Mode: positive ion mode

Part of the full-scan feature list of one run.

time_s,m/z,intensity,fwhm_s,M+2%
529,141.966,6.7e1,4,-
537,466.226,1.2e2,4,-
537,791.377,1.1e2,4,-
537,369.171,7.6e1,6,-
537,487.100,7.1e1,8,-
537,281.105,6.8e1,8,-
537,475.248,5.4e1,5,-
537,121.069,1.6e2,9,-
537,267.127,1.5e2,10,-
537,432.241,1.1e2,27,-
537,486.100,9.7e1,7,-
537,487.109,5.5e1,13,-
538,419.232,9.3e1,27,-
538,425.144,7.7e1,6,-
538,488.271,4.9e1,5,-
538,455.219,4.2e1,7,-
538,409.166,9.1e1,17,-
538,488.264,6.2e1,11,-
538,366.047,3.9e1,7,-
542,425.137,5.0e1,8,-
544,369.173,4.9e1,3,-
544,281.108,4.8e1,20,-
546,102.019,4.7e1,4,-
549,102.016,4.1e1,10,-
549,281.105,4.1e1,6,-
551,425.142,4.3e1,9,-
554,182.984,5.4e1,2,-
555,154.993,5.3e1,13,-
557,389.195,4.4e1,8,-
559,486.103,3.8e1,7,-
560,242.291,1.1e2,8,-
561,389.189,3.9e1,4,-
561,267.131,5.8e1,9,-
562,419.225,6.5e1,3,-
562,182.982,5.3e1,7,-
567,154.996,5.0e1,11,-
569,242.289,7.9e1,24,-
573,102.017,4.4e1,28,-
574,186.963,1.1e2,24,-
574,182.982,3.8e1,8,-
576,139.993,4.3e1,38,-
576,184.987,4.2e1,8,-
576,111.989,3.9e1,30,-
579,141.965,8.6e1,67,-
579,242.292,6.8e1,4,-
579,154.998,5.0e1,7,-
581,154.993,5.6e1,16,-
585,186.961,9.2e1,6,-
593,154.998,3.8e1,4,-
595,186.964,1.1e2,18,-
601,139.991,4.1e1,3,-
602,141.964,7.6e1,4,-
603,154.994,5.4e1,12,-
603,186.962,1.0e2,9,-
604,182.980,5.9e1,5,-
607,102.017,4.0e1,21,-
610,141.966,9.5e1,11,-
611,111.986,3.9e1,23,-
614,139.990,4.4e1,6,-
616,184.989,4.5e1,9,-
616,186.962,8.8e1,7,-
617,184.992,4.1e1,10,-
624,186.962,9.5e1,4,-
625,354.289,4.7e1,14,-
625,182.982,4.9e1,8,-
626,128.957,6.9e1,58,-
626,139.993,5.2e1,28,-
626,158.009,1.1e2,25,-
626,154.995,4.4e1,6,-
628,184.989,4.2e1,4,-
630,158.007,9.4e1,4,-
631,354.294,4.3e1,4,-
632,154.996,4.4e1,5,-
636,154.993,5.2e1,12,-
636,354.291,4.3e1,8,-
639,186.968,9.3e1,4,-
639,139.994,4.2e1,9,-
641,141.963,6.2e1,9,-
641,130.972,8.1e1,19,-
643,186.965,1.1e2,68,-
650,158.009,9.8e1,104,-
652,154.996,5.5e1,14,-
657,184.990,5.2e1,16,-
659,130.972,5.9e1,44,-
662,149.960,3.9e1,20,-
666,141.965,8.4e1,83,-
670,182.981,6.5e1,12,-
671,130.011,6.3e1,4,-
677,149.960,3.9e1,19,-
684,182.979,4.9e1,4,-
686,130.014,6.5e1,78,-
686,154.993,4.2e1,5,-
687,141.969,7.4e1,6,-
688,186.965,8.5e1,23,-
691,154.996,4.0e1,31,-
693,182.980,5.7e1,3,-
695,335.288,4.7e1,5,-
699,141.964,6.4e1,6,-
700,335.282,3.8e1,5,-
703,149.958,4.3e1,13,-
707,182.983,5.9e1,6,-
710,616.467,4.8e1,8,-
710,366.323,5.1e1,6,-
711,186.967,6.9e1,5,-
712,149.958,4.5e1,6,-
712,184.992,5.8e1,59,-
713,184.995,5.1e1,5,-
713,186.972,7.3e1,5,-
713,141.966,6.7e1,18,-
717,130.012,6.1e1,5,-
717,396.338,6.1e1,14,-
717,542.431,4.4e1,13,-
718,128.958,4.6e1,39,-
720,441.368,4.7e1,6,-
720,423.345,3.8e1,5,-
721,586.457,3.8e1,4,-
721,529.420,5.2e1,14,-
722,186.966,7.0e1,9,-
722,410.358,6.2e1,6,-
723,616.462,5.1e1,5,-
724,542.430,6.1e1,15,-
724,149.960,4.5e1,12,-
724,423.336,4.4e1,6,-
727,143.970,3.8e1,6,-
727,586.456,4.3e1,8,-
728,410.353,8.1e1,17,-
728,467.362,3.8e1,7,-
728,572.447,8.5e1,4,-
728,423.342,4.8e1,3,-
729,616.471,5.8e1,10,-
729,401.297,4.0e1,6,-
729,380.335,4.3e1,5,-
730,454.378,7.7e1,27,-
730,498.403,6.4e1,17,-
731,467.365,4.2e1,9,-
731,572.442,9.2e1,30,-
731,424.362,4.1e1,5,-
732,528.415,1.5e2,26,-
732,401.291,4.8e1,14,-
733,423.334,5.3e1,4,-
734,484.389,1.5e2,35,-
734,141.002,4.2e1,33,-
734,440.363,1.5e2,21,-
734,335.286,8.9e1,34,-
735,158.969,1.1e2,52,-
735,396.340,8.7e1,20,-
735,379.312,6.7e1,32,-
735,423.341,4.9e1,7,-
735,130.014,4.8e1,47,-
736,410.355,8.0e1,9,-
737,141.966,9.3e1,6,-
738,149.959,4.7e1,23,-
739,572.449,5.0e1,7,-
740,440.368,8.1e1,8,-
740,143.969,4.9e1,5,-
742,366.323,4.1e1,6,-
743,186.973,7.1e1,4,-
743,141.965,6.2e1,4,-
744,410.352,5.7e1,10,-
746,572.440,4.2e1,3,-
746,143.965,4.3e1,12,-
747,366.329,3.9e1,4,-
748,454.378,4.7e1,13,-
748,184.992,7.3e1,30,-
749,205.097,4.2e1,4,-
750,141.967,6.6e1,11,-
750,512.413,3.9e1,10,-
750,158.009,7.5e1,32,-
751,182.975,7.4e1,17,-
751,143.969,4.4e1,9,-
752,600.468,4.9e1,11,-
753,111.525,6.1e1,61,-
755,468.400,5.0e1,6,-
756,556.443,5.6e1,13,-
759,149.029,1.3e2,26,-
759,279.167,5.0e1,18,-
760,440.366,6.2e1,21,-
760,205.093,4.2e1,19,-
760,139.994,8.3e1,70,-
760,113.969,6.3e1,52,-
762,396.345,4.9e1,6,-
763,115.969,4.0e1,31,-
763,512.418,5.6e1,14,-
763,424.367,3.9e1,5,-
764,484.388,7.1e1,9,-
764,186.976,6.7e1,6,-
764,410.357,4.4e1,7,-
765,600.465,3.9e1,6,-
766,141.967,5.9e1,8,-
768,512.416,5.4e1,5,-
768,149.960,4.4e1,28,-
769,484.387,6.5e1,9,-
769,556.434,4.8e1,4,-
773,111.525,6.1e1,12,-
773,424.367,4.7e1,5,-
773,223.997,4.6e1,12,-
773,366.332,4.5e1,5,-
773,556.444,4.3e1,6,-
776,223.994,5.3e1,8,-
776,141.991,4.1e1,7,-
777,454.380,4.4e1,9,-
777,396.348,3.8e1,3,-
777,366.326,3.8e1,5,-
780,141.967,5.8e1,6,-
781,410.362,4.9e1,19,-
781,556.448,4.2e1,6,-
782,528.413,5.8e1,7,-
782,572.450,3.9e1,7,-
782,335.285,3.8e1,8,-
782,182.971,7.7e1,16,-
783,468.388,4.4e1,7,-
783,484.392,5.6e1,8,-
784,158.009,6.2e1,35,-
785,143.968,5.7e1,19,-
785,141.963,5.1e1,2,-
785,512.405,5.1e1,7,-
785,366.332,4.6e1,6,-
786,556.437,3.9e1,6,-
788,512.416,4.8e1,6,-
789,468.388,6.0e1,12,-
789,484.398,5.9e1,3,-
789,182.970,8.3e1,3,-
790,454.377,5.2e1,5,-
790,186.988,6.0e1,4,-
792,141.994,4.2e1,5,-
793,440.360,5.6e1,22,-
794,184.993,1.2e2,40,-
794,424.372,4.7e1,6,-
795,158.971,6.8e1,5,-
795,102.132,4.0e1,19,-
797,223.997,5.9e1,5,-
797,482.406,3.9e1,5,-
797,410.368,5.5e1,6,-
798,614.498,4.5e1,5,-
798,366.327,4.3e1,12,-
798,139.994,1.0e2,33,-
799,149.958,4.9e1,19,-
799,484.387,6.4e1,16,-
800,468.382,4.3e1,10,-
800,658.513,4.3e1,5,-
800,396.347,4.1e1,4,-
801,528.416,6.0e1,19,-
801,158.969,5.7e1,27,-
802,141.001,4.6e1,40,-
802,528.422,4.5e1,8,-
802,526.435,5.5e1,10,-
803,186.980,6.6e1,5,-
803,223.997,6.3e1,4,-
804,154.978,5.3e1,6,-
804,482.414,4.2e1,5,-
804,440.362,4.9e1,6,-
805,614.488,4.9e1,23,-
806,182.972,9.1e1,16,-
806,454.384,4.3e1,4,-
807,186.988,6.4e1,7,-
807,572.459,5.4e1,7,-
807,141.989,5.2e1,26,-
807,526.432,4.8e1,4,-
807,658.507,4.7e1,5,-
807,165.991,4.4e1,40,-
808,158.971,5.9e1,13,-
809,186.981,8.3e1,9,-
809,440.370,5.3e1,8,-
809,141.965,7.5e1,45,-
809,112.522,4.8e1,60,-
810,484.390,6.7e1,10,-
810,424.384,6.0e1,6,-
810,790.590,4.7e1,12,-
810,512.419,4.3e1,5,-
811,141.991,5.5e1,4,-
811,401.288,4.0e1,3,-
811,410.361,5.8e1,4,-
812,165.994,3.9e1,12,-
812,572.447,3.8e1,5,-
813,396.350,5.6e1,17,-
813,498.411,3.9e1,6,-
814,484.394,7.1e1,9,-
814,223.998,7.0e1,7,-
814,614.495,6.0e1,6,-
814,424.373,6.5e1,5,-
815,528.420,6.3e1,8,-
815,366.330,4.9e1,4,-
817,482.408,5.7e1,4,-
818,158.010,4.3e1,19,-
819,422.377,4.1e1,17,-
820,410.364,7.1e1,8,-
820,512.415,4.7e1,4,-
820,149.958,4.3e1,3,-
820,366.324,3.8e1,8,-
821,468.386,6.4e1,4,-
821,408.367,4.5e1,20,-
822,454.378,4.9e1,8,-
822,165.993,4.1e1,36,-
822,498.406,3.8e1,3,-
823,438.391,6.6e1,11,-
823,396.350,4.3e1,4,-
823,526.439,6.8e1,6,-
823,747.569,4.2e1,4,-
823,102.512,4.0e1,141,-
824,434.384,3.8e1,4,-
825,526.431,7.0e1,18,-
825,659.522,4.1e1,4,-
826,158.972,4.2e1,7,-
826,141.991,6.5e1,34,-
827,834.612,5.5e1,21,-
827,571.470,4.4e1,4,-
828,424.386,6.7e1,13,-
828,556.451,4.7e1,13,-
829,746.562,1.1e2,53,-
829,703.535,5.5e1,5,-
829,115.970,4.6e1,95,-
829,434.381,3.8e1,15,-
830,436.398,5.2e1,16,-
830,703.547,5.0e1,6,-
830,408.370,5.6e1,7,-
831,424.381,8.1e1,7,-
831,498.400,4.3e1,8,-
831,410.363,7.6e1,8,-
831,335.287,3.8e1,27,-
832,790.587,8.3e1,32,-
833,702.540,1.0e2,10,-
833,141.963,4.7e1,10,-
833,448.392,3.8e1,13,-
833,158.968,4.3e1,8,-
834,482.414,7.9e1,16,-
834,410.371,7.0e1,7,-
834,572.453,5.4e1,6,-
834,571.470,5.0e1,3,-
834,512.417,4.9e1,15,-
834,791.594,4.2e1,25,-
834,584.481,3.9e1,8,-
834,468.391,5.3e1,5,-
834,149.960,5.0e1,16,-
835,526.438,8.3e1,7,-
835,484.390,7.4e1,9,-
835,422.382,4.2e1,6,-
836,366.325,4.0e1,4,-
836,702.533,1.1e2,5,-
836,158.972,5.5e1,6,-
837,186.983,7.9e1,24,-
837,410.365,6.6e1,4,-
837,747.570,4.4e1,4,-
838,452.407,6.8e1,5,-
838,482.414,8.8e1,4,-
838,498.407,5.3e1,10,-
838,408.364,4.5e1,6,-
839,659.517,5.9e1,11,-
839,703.540,5.4e1,15,-
839,468.387,3.9e1,4,-
839,394.354,4.2e1,10,-
840,834.616,4.5e1,15,-
840,464.427,4.3e1,17,-
840,527.440,4.6e1,10,-
841,450.409,5.6e1,8,-
841,412.398,4.2e1,18,-
841,426.413,4.1e1,23,-
842,366.326,4.9e1,4,-
842,438.406,9.1e1,3,-
842,528.429,6.7e1,3,-
842,454.383,6.4e1,5,-
842,572.452,6.0e1,14,-
842,154.975,4.8e1,7,-
842,366.330,4.5e1,5,-
843,540.452,4.2e1,8,-
843,297.090,4.2e1,5,-
844,141.966,5.3e1,7,-
844,527.445,4.6e1,3,-
845,570.463,1.3e2,22,-
845,528.423,6.6e1,19,-
845,451.410,3.8e1,7,-
845,542.437,3.8e1,14,-
845,182.971,1.2e2,44,-
845,396.351,4.5e1,3,-
845,371.109,3.9e1,9,-
846,139.994,1.4e2,50,-
846,702.538,1.2e2,25,-
846,186.986,8.8e1,10,-
846,747.572,4.5e1,7,-
846,658.511,1.5e2,22,-
846,186.988,8.1e1,6,-
846,484.392,7.9e1,13,-
846,476.423,4.7e1,14,-
847,614.486,1.5e2,29,-
847,791.594,4.5e1,5,-
847,445.131,4.4e1,4,-
847,490.441,4.2e1,6,-
847,450.409,6.7e1,7,-
847,496.428,6.6e1,5,-
848,366.325,4.4e1,7,-
848,453.414,4.2e1,4,-
848,223.995,8.7e1,6,-
848,465.410,5.5e1,5,-
848,498.410,5.2e1,12,-
848,335.286,4.3e1,5,-
848,678.253,4.2e1,6,-
849,440.428,5.8e1,5,-
849,536.521,4.5e1,14,-
850,422.378,5.4e1,21,-
850,488.422,4.7e1,6,-
850,394.360,4.6e1,6,-
